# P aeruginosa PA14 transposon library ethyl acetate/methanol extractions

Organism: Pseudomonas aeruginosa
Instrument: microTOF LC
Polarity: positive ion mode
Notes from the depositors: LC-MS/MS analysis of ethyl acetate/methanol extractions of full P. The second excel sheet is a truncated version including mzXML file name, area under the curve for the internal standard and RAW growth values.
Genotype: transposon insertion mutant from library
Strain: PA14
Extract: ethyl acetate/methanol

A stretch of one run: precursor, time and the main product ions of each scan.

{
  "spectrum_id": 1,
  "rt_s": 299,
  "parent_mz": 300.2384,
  "ms2": {"159.069": 45,"160.071": 4,"168.081": 5,"172.075": 23,"173.081": 5,"175.063": 2,"184.075": 22,"185.083": 17,"186.089": 9,"198.093": 2,"298.217": 100}
}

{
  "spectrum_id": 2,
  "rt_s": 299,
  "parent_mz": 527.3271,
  "ms2": {"169.050": 8,"171.145": 10,"187.052": 16,"209.008": 8,"211.129": 75,"212.144": 12,"213.136": 9,"228.114": 9,"230.140": 9,"241.108": 8,"243.181": 9,"253.111": 8,"298.220": 8,"300.233": 10,"305.128": 8,"350.228": 13,"355.151": 12,"357.189": 81,"358.198": 8,"381.260": 100,"382.260": 20,"525.303": 15}
}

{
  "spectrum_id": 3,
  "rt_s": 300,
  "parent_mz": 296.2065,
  "ms2": {"146.063": 3,"158.060": 4,"159.069": 69,"160.079": 6,"168.082": 11,"172.077": 32,"173.082": 5,"184.077": 100,"185.083": 58,"186.091": 11,"187.096": 4,"196.074": 3,"198.092": 15,"199.100": 8,"200.101": 4,"214.117": 2,"226.126": 4,"228.143": 2}
}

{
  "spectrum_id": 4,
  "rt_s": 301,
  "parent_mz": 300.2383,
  "ms2": {"159.068": 51,"160.074": 8,"168.082": 3,"172.076": 28,"173.081": 7,"184.076": 33,"185.083": 25,"186.090": 12,"187.095": 3,"198.089": 3,"199.099": 3,"228.133": 3,"298.218": 100}
}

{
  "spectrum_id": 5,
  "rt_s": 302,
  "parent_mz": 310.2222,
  "ms2": {"146.062": 15,"159.069": 100,"160.080": 20,"167.075": 6,"172.076": 58,"173.080": 11,"175.061": 8,"183.073": 11,"184.078": 19,"185.085": 5,"186.087": 20,"188.066": 9,"196.080": 7,"197.084": 8,"198.092": 14,"199.093": 8,"200.099": 5,"210.095": 8,"212.102": 7,"221.103": 7,"228.132": 8,"310.218": 44}
}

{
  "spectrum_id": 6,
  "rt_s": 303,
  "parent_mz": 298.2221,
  "ms2": {"127.987": 2,"145.052": 3,"146.064": 3,"158.062": 7,"159.069": 76,"160.077": 8,"166.919": 3,"168.085": 9,"169.088": 2,"172.076": 50,"173.082": 12,"183.069": 2,"184.076": 100,"185.083": 67,"186.089": 21,"198.091": 16,"214.120": 4,"226.119": 3,"228.138": 3}
}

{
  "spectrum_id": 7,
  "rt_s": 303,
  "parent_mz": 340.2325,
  "ms2": {"146.058": 10,"159.070": 20,"160.073": 10,"170.071": 10,"172.075": 19,"173.082": 10,"176.078": 12,"177.041": 8,"183.073": 12,"184.076": 18,"185.083": 24,"186.058": 14,"187.103": 13,"196.079": 26,"197.080": 13,"198.095": 24,"200.071": 9,"210.088": 10,"238.113": 12,"252.134": 11,"294.184": 15,"340.228": 100}
}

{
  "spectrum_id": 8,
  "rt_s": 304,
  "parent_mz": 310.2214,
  "ms2": {"132.079": 13,"145.049": 23,"146.064": 12,"159.066": 100,"160.074": 20,"172.072": 47,"173.077": 42,"174.053": 35,"182.863": 14,"184.076": 32,"185.078": 17,"186.087": 44,"187.068": 18,"188.067": 51,"198.090": 19,"199.063": 25,"202.082": 17,"211.103": 17,"212.075": 13,"224.110": 13,"237.116": 12,"240.139": 13}
}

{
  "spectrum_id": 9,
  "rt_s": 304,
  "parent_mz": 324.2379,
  "ms2": {"95.080": 11,"128.060": 12,"146.046": 13,"154.027": 12,"159.068": 45,"160.076": 18,"161.974": 11,"162.088": 9,"172.074": 100,"173.082": 15,"183.068": 11,"184.078": 41,"186.090": 42,"188.063": 10,"196.070": 11,"198.090": 92,"199.099": 57,"200.103": 17,"217.037": 10,"230.034": 10,"239.133": 8,"300.194": 9}
}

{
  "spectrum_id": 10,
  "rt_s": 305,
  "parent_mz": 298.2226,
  "ms2": {"130.067": 3,"158.058": 3,"159.069": 100,"160.075": 9,"168.080": 16,"169.088": 3,"172.077": 62,"173.083": 18,"184.077": 96,"185.083": 63,"186.090": 22,"187.094": 2,"198.092": 15,"199.099": 3,"212.109": 5,"214.124": 2}
}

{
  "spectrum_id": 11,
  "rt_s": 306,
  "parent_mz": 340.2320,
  "ms2": {"145.049": 6,"159.067": 14,"160.081": 6,"162.047": 6,"172.070": 22,"173.077": 8,"175.062": 10,"184.072": 30,"186.057": 12,"196.077": 10,"197.087": 8,"198.091": 39,"199.100": 10,"210.093": 12,"216.090": 5,"224.108": 8,"238.128": 9,"240.145": 7,"253.111": 6,"284.201": 8,"322.227": 6,"340.227": 100}
}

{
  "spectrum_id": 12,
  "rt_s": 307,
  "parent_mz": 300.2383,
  "ms2": {"158.060": 1,"159.070": 23,"160.072": 3,"168.082": 2,"172.077": 13,"173.081": 3,"175.064": 1,"184.077": 11,"185.082": 6,"186.090": 3,"198.089": 1,"199.097": 1,"214.121": 1,"298.217": 26,"300.235": 100}
}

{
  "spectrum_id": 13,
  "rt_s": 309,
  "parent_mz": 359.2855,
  "ms2": {"67.055": 8,"69.069": 7,"83.086": 6,"93.068": 17,"97.065": 42,"109.103": 18,"111.112": 10,"113.096": 9,"116.078": 8,"135.120": 49,"153.129": 100,"154.131": 36,"171.139": 26,"172.139": 8,"282.270": 7,"296.295": 10,"315.210": 9}
}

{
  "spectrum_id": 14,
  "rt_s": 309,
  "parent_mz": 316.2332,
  "ms2": {"120.044": 1,"147.064": 1,"158.061": 3,"159.069": 31,"160.071": 4,"162.055": 6,"170.098": 2,"172.077": 8,"173.080": 2,"174.055": 2,"175.062": 10,"176.071": 2,"184.080": 1,"186.094": 6,"188.072": 4,"189.074": 1,"198.099": 1,"200.106": 1,"214.121": 2,"298.214": 3,"314.212": 21,"316.229": 100}
}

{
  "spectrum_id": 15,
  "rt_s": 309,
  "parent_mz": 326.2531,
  "ms2": {"145.052": 1,"158.061": 2,"159.067": 20,"160.078": 4,"168.084": 2,"172.076": 32,"173.084": 6,"177.041": 2,"182.093": 1,"183.070": 3,"184.075": 12,"185.083": 3,"186.092": 2,"197.083": 1,"198.092": 13,"199.094": 5,"200.109": 3,"214.125": 2,"224.104": 1,"225.118": 1,"324.234": 39,"326.249": 100}
}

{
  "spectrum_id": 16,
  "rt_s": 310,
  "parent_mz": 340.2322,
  "ms2": {"144.045": 14,"153.126": 28,"158.064": 12,"159.070": 81,"160.079": 30,"161.072": 13,"162.058": 13,"172.074": 88,"175.068": 15,"176.067": 32,"184.073": 49,"186.062": 33,"196.079": 37,"198.090": 56,"199.096": 22,"212.124": 26,"214.091": 24,"216.099": 14,"228.138": 15,"239.125": 21,"244.131": 22,"340.227": 100}
}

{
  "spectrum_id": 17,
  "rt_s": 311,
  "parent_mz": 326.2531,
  "ms2": {"156.082": 4,"159.069": 33,"160.073": 20,"161.075": 4,"168.082": 4,"172.077": 91,"173.082": 32,"174.080": 6,"183.066": 10,"184.076": 31,"185.083": 15,"186.089": 18,"190.026": 5,"196.075": 6,"198.093": 47,"199.095": 10,"200.106": 10,"210.098": 4,"225.111": 8,"247.785": 4,"256.173": 7,"324.233": 100}
}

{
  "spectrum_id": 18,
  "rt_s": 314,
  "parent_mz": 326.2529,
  "ms2": {"146.029": 1,"156.082": 2,"159.067": 17,"160.074": 10,"168.080": 4,"172.077": 37,"173.082": 8,"183.071": 2,"184.077": 12,"185.082": 7,"186.089": 4,"197.083": 2,"198.091": 22,"199.098": 3,"200.107": 5,"212.107": 2,"224.111": 1,"225.113": 1,"228.134": 2,"256.191": 1,"324.234": 51,"326.248": 100}
}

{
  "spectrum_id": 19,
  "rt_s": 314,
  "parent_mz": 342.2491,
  "ms2": {"156.090": 3,"158.063": 4,"159.070": 31,"160.072": 5,"162.053": 9,"172.075": 24,"173.083": 4,"175.063": 10,"184.071": 6,"185.079": 11,"186.085": 7,"196.076": 10,"198.088": 14,"200.105": 6,"212.107": 4,"228.143": 4,"230.122": 3,"252.138": 3,"262.289": 3,"324.233": 11,"340.225": 25,"342.245": 100}
}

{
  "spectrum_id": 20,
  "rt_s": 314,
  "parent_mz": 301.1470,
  "ms2": {"159.067": 100,"160.090": 15,"169.083": 12,"172.077": 29,"173.084": 12,"175.063": 56,"176.058": 13,"184.078": 31,"186.058": 24,"188.066": 17,"190.026": 8,"200.111": 12,"205.147": 15,"210.088": 8,"214.089": 11,"221.056": 18,"298.213": 18,"299.226": 35}
}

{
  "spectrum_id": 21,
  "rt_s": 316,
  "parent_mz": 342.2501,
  "ms2": {"146.056": 13,"158.058": 15,"159.067": 91,"160.073": 21,"162.059": 19,"172.077": 35,"176.067": 12,"177.075": 10,"183.066": 11,"184.072": 29,"188.072": 12,"196.079": 15,"210.098": 20,"224.108": 16,"225.111": 10,"226.126": 12,"228.137": 12,"230.121": 11,"244.136": 18,"324.232": 39,"325.237": 10,"340.225": 100}
}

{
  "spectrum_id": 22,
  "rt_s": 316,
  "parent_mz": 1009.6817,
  "ms2": {"111.046": 2,"129.055": 4,"135.117": 8,"153.129": 58,"154.132": 4,"171.140": 100,"172.142": 10,"189.150": 41,"190.150": 2,"239.093": 8,"257.106": 4,"275.115": 5,"293.125": 9,"323.261": 2,"341.271": 15,"342.272": 2,"359.282": 15,"360.285": 4}
}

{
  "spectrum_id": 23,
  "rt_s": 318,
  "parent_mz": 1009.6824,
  "ms2": {"95.085": 2,"111.118": 2,"129.055": 3,"135.118": 7,"147.063": 3,"153.127": 45,"154.136": 3,"171.139": 100,"172.141": 11,"189.149": 32,"190.151": 3,"239.095": 7,"240.099": 2,"257.096": 3,"275.111": 3,"293.123": 10,"341.268": 8,"359.280": 13,"360.285": 3}
}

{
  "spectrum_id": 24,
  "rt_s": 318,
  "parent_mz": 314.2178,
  "ms2": {"120.046": 19,"128.051": 9,"146.062": 20,"147.071": 8,"156.082": 11,"158.058": 8,"159.069": 8,"168.081": 12,"170.097": 72,"171.098": 10,"174.052": 29,"175.062": 66,"184.079": 8,"186.085": 13,"188.071": 39,"192.061": 8,"200.076": 11,"226.118": 12,"245.112": 13,"296.204": 10,"312.214": 17,"314.214": 100}
}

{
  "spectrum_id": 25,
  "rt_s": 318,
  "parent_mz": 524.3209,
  "ms2": {"70.058": 11,"83.086": 9,"149.130": 11,"153.126": 55,"169.049": 20,"171.140": 22,"183.099": 15,"187.058": 11,"211.132": 58,"260.167": 8,"272.156": 10,"311.148": 10,"328.242": 8,"349.168": 9,"352.259": 13,"355.136": 9,"357.187": 48,"359.292": 8,"381.256": 100,"382.303": 10,"383.264": 9,"385.200": 18}
}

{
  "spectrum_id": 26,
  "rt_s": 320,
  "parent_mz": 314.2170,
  "ms2": {"120.046": 16,"143.077": 4,"158.062": 5,"159.073": 7,"168.078": 12,"169.087": 5,"170.098": 100,"171.101": 9,"172.077": 6,"175.064": 42,"176.068": 6,"184.079": 5,"186.061": 9,"188.074": 12,"189.074": 5,"198.094": 12,"199.094": 5,"226.122": 5,"268.207": 10,"296.203": 16,"312.221": 5,"314.213": 39}
}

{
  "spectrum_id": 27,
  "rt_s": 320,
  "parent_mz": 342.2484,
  "ms2": {"132.050": 13,"158.062": 13,"159.068": 100,"160.072": 19,"162.057": 29,"163.060": 9,"172.079": 79,"173.081": 14,"174.056": 9,"175.063": 47,"176.073": 10,"184.079": 25,"186.086": 11,"188.074": 13,"200.115": 23,"202.079": 14,"210.089": 13,"216.102": 12,"244.138": 23,"324.230": 48,"325.222": 12,"340.229": 10}
}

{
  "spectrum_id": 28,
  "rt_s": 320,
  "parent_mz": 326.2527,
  "ms2": {"111.051": 5,"120.046": 5,"145.041": 7,"146.050": 6,"156.083": 7,"159.072": 11,"160.081": 6,"172.077": 25,"173.084": 17,"175.062": 8,"184.079": 14,"185.077": 10,"186.089": 6,"187.050": 5,"194.845": 7,"196.051": 5,"198.091": 16,"219.193": 7,"269.095": 6,"282.270": 7,"324.239": 16,"326.248": 100}
}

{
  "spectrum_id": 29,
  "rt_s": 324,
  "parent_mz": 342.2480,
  "ms2": {"144.045": 2,"158.059": 4,"159.067": 14,"160.072": 3,"172.076": 10,"173.077": 5,"175.069": 10,"176.070": 6,"184.076": 2,"185.085": 2,"186.095": 7,"198.091": 5,"199.095": 3,"200.107": 7,"230.120": 3,"242.129": 2,"254.157": 3,"258.142": 2,"268.171": 2,"324.225": 9,"340.249": 3,"342.246": 100}
}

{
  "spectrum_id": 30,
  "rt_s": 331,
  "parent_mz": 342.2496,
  "ms2": {"159.067": 100,"162.055": 36,"172.080": 17,"174.059": 19,"175.058": 66,"177.091": 24,"183.061": 22,"184.076": 46,"186.054": 34,"188.068": 53,"189.008": 17,"198.088": 18,"200.093": 23,"202.100": 20,"212.107": 21,"228.105": 17,"261.763": 16,"269.125": 21,"295.244": 21,"313.197": 28,"324.235": 25,"340.254": 26}
}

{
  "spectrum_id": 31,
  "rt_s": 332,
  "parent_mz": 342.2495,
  "ms2": {"129.071": 27,"136.057": 18,"159.069": 48,"160.074": 24,"162.053": 27,"172.072": 49,"174.058": 24,"175.065": 47,"184.074": 73,"186.066": 22,"187.059": 20,"188.067": 100,"189.069": 17,"198.091": 31,"199.085": 18,"200.111": 17,"212.107": 18,"226.119": 28,"243.121": 20,"256.264": 18,"286.181": 17,"340.253": 19}
}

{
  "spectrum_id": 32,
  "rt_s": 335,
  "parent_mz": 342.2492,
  "ms2": {"148.073": 28,"159.069": 100,"172.080": 29,"174.042": 26,"175.064": 77,"176.075": 31,"184.085": 45,"186.070": 34,"187.059": 37,"188.071": 70,"197.075": 44,"198.088": 29,"199.088": 33,"200.080": 70,"212.077": 37,"214.079": 49,"240.228": 31,"254.156": 36,"269.177": 32,"288.201": 36,"339.257": 36,"340.254": 56}
}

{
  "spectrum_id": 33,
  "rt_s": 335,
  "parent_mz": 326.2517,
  "ms2": {"95.086": 5,"144.037": 5,"146.017": 5,"159.069": 39,"159.976": 6,"172.074": 13,"173.043": 6,"183.061": 7,"184.075": 45,"185.087": 8,"189.043": 9,"190.034": 7,"198.085": 7,"211.810": 7,"214.126": 5,"224.022": 6,"232.059": 5,"253.121": 5,"256.162": 5,"264.938": 7,"324.235": 5,"326.250": 100}
}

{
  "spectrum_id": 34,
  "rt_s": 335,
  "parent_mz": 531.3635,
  "ms2": {"67.055": 7,"81.070": 14,"95.087": 12,"107.082": 6,"109.100": 5,"111.117": 7,"112.122": 5,"135.117": 35,"137.132": 37,"138.140": 6,"153.128": 100,"154.131": 10,"155.140": 13,"161.133": 60,"162.135": 9,"163.144": 14,"171.140": 44,"172.140": 5,"179.143": 47,"180.144": 9,"181.158": 12,"199.169": 8}
}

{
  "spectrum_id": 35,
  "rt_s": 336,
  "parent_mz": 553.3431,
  "ms2": {"153.134": 9,"169.042": 20,"197.075": 13,"198.097": 7,"211.130": 52,"212.131": 7,"240.159": 7,"246.032": 8,"253.151": 8,"257.183": 11,"313.123": 10,"357.189": 58,"358.188": 12,"376.270": 8,"383.202": 7,"385.208": 9,"407.279": 91,"408.274": 10,"409.290": 45,"410.300": 14,"535.337": 11,"553.336": 100}
}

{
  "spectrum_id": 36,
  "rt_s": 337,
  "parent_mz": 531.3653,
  "ms2": {"82.072": 4,"83.083": 8,"93.071": 6,"95.088": 7,"107.084": 5,"109.102": 5,"135.118": 15,"143.113": 7,"153.127": 100,"154.132": 9,"155.143": 6,"161.134": 16,"163.148": 29,"171.138": 46,"179.145": 18,"181.158": 33,"182.160": 5,"197.148": 5,"198.159": 7,"199.166": 26,"363.168": 5,"511.323": 6}
}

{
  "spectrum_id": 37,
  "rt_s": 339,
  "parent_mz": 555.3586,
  "ms2": {"169.047": 13,"187.060": 25,"203.089": 13,"211.131": 58,"214.080": 11,"229.156": 13,"239.158": 20,"263.778": 17,"313.097": 19,"319.125": 12,"357.191": 67,"358.191": 14,"383.194": 19,"385.217": 54,"408.282": 12,"409.289": 100,"410.293": 38,"423.212": 14,"455.989": 16,"479.268": 12,"535.365": 11,"553.335": 56}
}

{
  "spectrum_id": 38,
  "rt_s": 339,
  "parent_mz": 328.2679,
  "ms2": {"146.025": 4,"148.027": 3,"159.073": 17,"160.069": 5,"168.087": 4,"172.077": 17,"173.080": 6,"174.059": 3,"184.077": 22,"185.082": 14,"186.085": 3,"187.085": 4,"198.092": 4,"199.094": 3,"200.112": 3,"207.060": 2,"222.099": 3,"273.132": 3,"286.214": 4,"320.767": 3,"326.249": 66,"328.265": 100}
}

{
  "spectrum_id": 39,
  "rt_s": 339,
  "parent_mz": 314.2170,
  "ms2": {"131.063": 8,"144.083": 5,"146.055": 16,"147.074": 5,"170.063": 8,"174.051": 17,"175.062": 68,"176.067": 11,"184.077": 5,"186.054": 46,"188.078": 26,"189.082": 7,"199.097": 7,"200.075": 6,"202.085": 8,"213.018": 9,"229.098": 5,"254.126": 7,"271.195": 7,"287.196": 7,"312.202": 24,"314.214": 100}
}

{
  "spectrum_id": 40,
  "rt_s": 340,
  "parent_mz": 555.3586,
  "ms2": {"169.043": 25,"187.057": 8,"211.133": 36,"212.120": 7,"239.159": 28,"270.187": 12,"286.183": 16,"313.111": 13,"355.136": 7,"357.191": 100,"358.190": 8,"385.214": 35,"386.217": 13,"407.275": 16,"409.298": 83,"410.287": 30,"411.200": 12,"412.210": 11,"414.212": 7,"437.215": 8,"537.352": 9,"553.322": 7}
}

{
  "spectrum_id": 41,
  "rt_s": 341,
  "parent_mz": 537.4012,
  "ms2": {"85.102": 14,"112.122": 13,"125.091": 27,"135.116": 49,"136.121": 17,"153.127": 83,"154.130": 56,"155.136": 13,"163.147": 59,"164.152": 25,"169.144": 12,"171.137": 24,"172.137": 34,"181.157": 70,"199.173": 25,"260.928": 14,"305.329": 15,"307.125": 18,"340.323": 22,"363.172": 14,"497.278": 17,"537.394": 100}
}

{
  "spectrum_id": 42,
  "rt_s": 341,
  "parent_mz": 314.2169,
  "ms2": {"144.083": 4,"146.058": 4,"147.059": 6,"159.045": 5,"160.073": 5,"174.055": 10,"175.063": 39,"176.066": 15,"184.072": 5,"186.054": 18,"188.069": 14,"189.078": 5,"200.129": 6,"202.082": 12,"203.089": 6,"242.109": 6,"244.056": 4,"271.189": 4,"296.319": 6,"297.340": 4,"312.204": 12,"314.214": 100}
}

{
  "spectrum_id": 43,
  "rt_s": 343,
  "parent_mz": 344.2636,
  "ms2": {"130.065": 33,"159.071": 36,"162.065": 13,"166.211": 13,"172.077": 24,"175.076": 10,"185.085": 21,"186.088": 37,"188.077": 18,"189.076": 17,"192.078": 16,"198.092": 13,"240.238": 15,"279.961": 13,"285.190": 12,"327.261": 12,"342.247": 100}
}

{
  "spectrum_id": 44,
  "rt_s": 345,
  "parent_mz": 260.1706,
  "ms2": {"130.068": 5,"147.067": 5,"159.067": 7,"162.059": 11,"163.063": 6,"175.062": 74,"176.069": 5,"184.063": 6,"186.061": 10,"188.062": 21,"189.087": 6,"198.088": 7,"200.102": 7,"231.157": 5,"244.171": 7,"245.183": 5,"258.166": 3,"260.168": 100}
}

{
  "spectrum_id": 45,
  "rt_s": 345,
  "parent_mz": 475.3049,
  "ms2": {"175.011": 4,"224.127": 4,"251.048": 66,"252.045": 16,"253.055": 4,"272.198": 5,"288.201": 4,"296.165": 4,"307.110": 100,"308.113": 15,"309.116": 5,"363.167": 42,"364.182": 7,"419.228": 8,"473.334": 6}
}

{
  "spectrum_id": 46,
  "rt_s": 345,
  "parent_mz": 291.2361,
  "ms2": {"146.053": 8,"147.063": 6,"148.065": 6,"150.073": 5,"155.080": 6,"160.069": 9,"161.804": 11,"163.063": 4,"172.080": 4,"175.070": 4,"176.068": 28,"179.114": 5,"184.075": 6,"188.063": 7,"189.067": 8,"202.082": 8,"215.135": 5,"253.131": 6,"270.172": 7,"275.098": 5,"288.203": 35,"289.200": 100}
}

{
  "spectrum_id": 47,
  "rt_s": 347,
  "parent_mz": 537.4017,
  "ms2": {"84.053": 9,"99.080": 8,"107.084": 12,"111.118": 17,"135.123": 18,"136.124": 13,"153.128": 100,"155.128": 8,"163.146": 52,"164.151": 26,"165.153": 12,"171.137": 17,"181.161": 38,"182.164": 28,"199.175": 18,"200.169": 9,"283.257": 13,"285.190": 9,"301.310": 9,"340.322": 14,"497.274": 8,"498.278": 8}
}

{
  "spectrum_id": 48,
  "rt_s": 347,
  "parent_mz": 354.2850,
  "ms2": {"142.161": 27,"159.067": 100,"160.065": 17,"172.073": 89,"173.088": 13,"184.067": 17,"186.096": 14,"198.082": 11,"209.184": 18,"214.116": 17,"226.116": 16,"229.136": 22,"303.316": 18,"335.254": 14,"352.265": 73}
}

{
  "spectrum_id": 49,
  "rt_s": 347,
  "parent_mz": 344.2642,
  "ms2": {"116.050": 6,"158.063": 15,"159.074": 19,"162.054": 17,"165.161": 8,"172.080": 5,"173.077": 8,"176.067": 7,"185.085": 7,"186.066": 7,"187.099": 7,"198.088": 6,"214.117": 6,"285.168": 5,"311.328": 7,"342.253": 16,"344.259": 100}
}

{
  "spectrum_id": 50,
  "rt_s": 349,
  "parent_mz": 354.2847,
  "ms2": {"159.068": 13,"160.073": 2,"172.077": 21,"174.093": 4,"186.090": 4,"191.002": 2,"198.097": 2,"199.058": 2,"200.111": 2,"214.117": 2,"227.124": 3,"228.143": 2,"242.146": 8,"256.162": 2,"282.184": 2,"284.190": 2,"317.079": 2,"326.305": 2,"352.272": 7,"354.280": 100}
}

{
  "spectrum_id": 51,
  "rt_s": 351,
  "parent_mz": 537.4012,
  "ms2": {"69.069": 7,"79.063": 5,"107.091": 7,"135.118": 6,"140.154": 6,"153.123": 6,"154.130": 7,"163.147": 18,"164.158": 14,"172.139": 5,"181.155": 11,"199.181": 6,"200.175": 8,"252.057": 6,"303.172": 5,"307.108": 7,"340.324": 10,"366.334": 6,"420.227": 4,"497.282": 23,"498.275": 13,"537.396": 100}
}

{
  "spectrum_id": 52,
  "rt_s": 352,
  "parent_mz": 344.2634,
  "ms2": {"102.091": 43,"120.052": 28,"146.125": 32,"159.066": 59,"162.055": 31,"173.085": 32,"186.093": 28,"188.071": 42,"271.158": 27,"301.200": 23,"314.259": 25,"326.247": 26,"342.243": 100}
}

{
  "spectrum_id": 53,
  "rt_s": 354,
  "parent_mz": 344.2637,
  "ms2": {"159.067": 14,"172.089": 5,"176.066": 7,"188.071": 20,"214.126": 6,"216.099": 8,"244.086": 7,"325.315": 8,"326.247": 6,"342.253": 21,"344.262": 100}
}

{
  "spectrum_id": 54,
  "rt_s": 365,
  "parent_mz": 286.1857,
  "ms2": {"117.096": 5,"133.048": 6,"146.059": 12,"158.082": 6,"159.066": 6,"162.055": 4,"172.068": 10,"174.051": 11,"175.062": 100,"176.069": 11,"184.072": 9,"185.113": 5,"186.053": 47,"187.063": 4,"188.076": 16,"196.083": 5,"201.078": 7,"202.087": 7,"203.089": 5,"227.124": 5,"240.139": 4,"286.182": 72}
}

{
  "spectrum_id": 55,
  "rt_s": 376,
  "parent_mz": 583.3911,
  "ms2": {"165.164": 29,"168.123": 24,"216.099": 19,"239.156": 79,"270.193": 27,"273.177": 21,"286.181": 25,"286.256": 20,"298.209": 24,"313.119": 29,"357.217": 19,"385.214": 100,"411.195": 39,"413.219": 44,"419.300": 22,"428.064": 28,"435.335": 20,"437.203": 19,"437.327": 53,"438.332": 26,"557.642": 25,"581.376": 38}
}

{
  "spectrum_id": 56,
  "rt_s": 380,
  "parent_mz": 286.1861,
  "ms2": {"146.058": 16,"148.073": 5,"158.063": 6,"160.041": 8,"174.063": 11,"175.063": 74,"176.065": 8,"184.074": 13,"186.055": 100,"187.065": 9,"188.070": 22,"189.076": 7,"190.087": 6,"199.112": 13,"200.076": 13,"201.086": 8,"202.082": 22,"230.150": 6,"258.186": 5,"272.198": 28,"273.209": 20,"274.221": 7}
}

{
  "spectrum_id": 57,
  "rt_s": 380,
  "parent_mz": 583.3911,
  "ms2": {"123.124": 19,"164.155": 28,"169.057": 19,"187.055": 49,"239.164": 99,"240.154": 23,"271.186": 19,"283.266": 17,"286.178": 35,"287.184": 22,"289.197": 18,"291.162": 21,"366.126": 21,"385.222": 100,"386.220": 42,"394.361": 21,"399.733": 23,"413.252": 31,"437.319": 86,"438.327": 35,"467.259": 19,"482.972": 25}
}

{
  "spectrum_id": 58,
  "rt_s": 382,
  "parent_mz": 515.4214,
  "ms2": {"71.086": 4,"73.028": 4,"89.005": 50,"105.001": 9,"107.084": 5,"113.102": 5,"115.021": 11,"131.107": 4,"133.033": 7,"143.017": 100,"144.022": 5,"145.010": 8,"161.022": 9,"191.152": 5,"239.238": 12,"257.248": 30,"258.115": 4,"259.263": 4,"260.177": 5,"354.320": 5,"363.169": 5,"496.358": 4}
}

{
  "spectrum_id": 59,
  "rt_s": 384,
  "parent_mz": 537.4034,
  "ms2": {"83.084": 1,"111.121": 1,"121.103": 1,"146.010": 1,"159.083": 2,"163.146": 2,"191.173": 2,"201.177": 1,"223.241": 1,"239.241": 1,"242.119": 1,"253.132": 1,"257.258": 1,"265.249": 1,"369.202": 3,"428.329": 1,"479.241": 1,"487.579": 1,"496.291": 3,"501.370": 1,"535.446": 1,"537.396": 100}
}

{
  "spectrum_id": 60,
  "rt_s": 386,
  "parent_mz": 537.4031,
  "ms2": {"91.059": 13,"95.086": 25,"103.079": 16,"110.099": 15,"123.117": 17,"139.107": 17,"151.145": 14,"163.144": 16,"171.137": 15,"219.079": 13,"247.241": 35,"257.252": 35,"265.256": 40,"268.311": 17,"275.288": 16,"369.199": 34,"370.211": 26,"443.365": 18,"451.264": 16,"496.295": 100,"497.302": 35,"535.335": 23}
}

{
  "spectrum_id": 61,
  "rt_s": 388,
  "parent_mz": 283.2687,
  "ms2": {"79.057": 7,"81.070": 14,"93.069": 14,"102.091": 8,"105.069": 7,"121.060": 6,"132.057": 6,"147.074": 10,"149.134": 6,"159.099": 6,"175.062": 8,"181.160": 7,"183.061": 13,"184.072": 9,"186.061": 22,"188.066": 6,"200.071": 7,"214.079": 7,"226.098": 100,"227.097": 22,"266.122": 8,"273.229": 8}
}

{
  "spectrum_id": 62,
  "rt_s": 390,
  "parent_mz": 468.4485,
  "ms2": {"85.066": 6,"102.091": 30,"103.092": 11,"128.117": 8,"135.077": 5,"171.036": 6,"177.125": 8,"201.900": 7,"285.275": 8,"294.183": 8,"311.291": 32,"312.298": 39,"314.100": 6,"328.324": 60,"329.322": 15,"364.189": 5,"368.352": 100,"369.350": 34,"426.258": 6,"450.235": 7,"450.532": 6,"465.304": 9}
}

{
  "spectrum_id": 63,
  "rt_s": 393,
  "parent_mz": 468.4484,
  "ms2": {"83.085": 10,"102.091": 9,"185.171": 7,"202.045": 5,"229.145": 6,"269.198": 8,"286.176": 6,"298.175": 5,"299.078": 6,"311.297": 41,"312.280": 10,"313.304": 4,"326.177": 5,"328.325": 28,"354.356": 7,"368.349": 100,"369.357": 14,"395.373": 6,"412.358": 11,"450.437": 6,"468.442": 33}
}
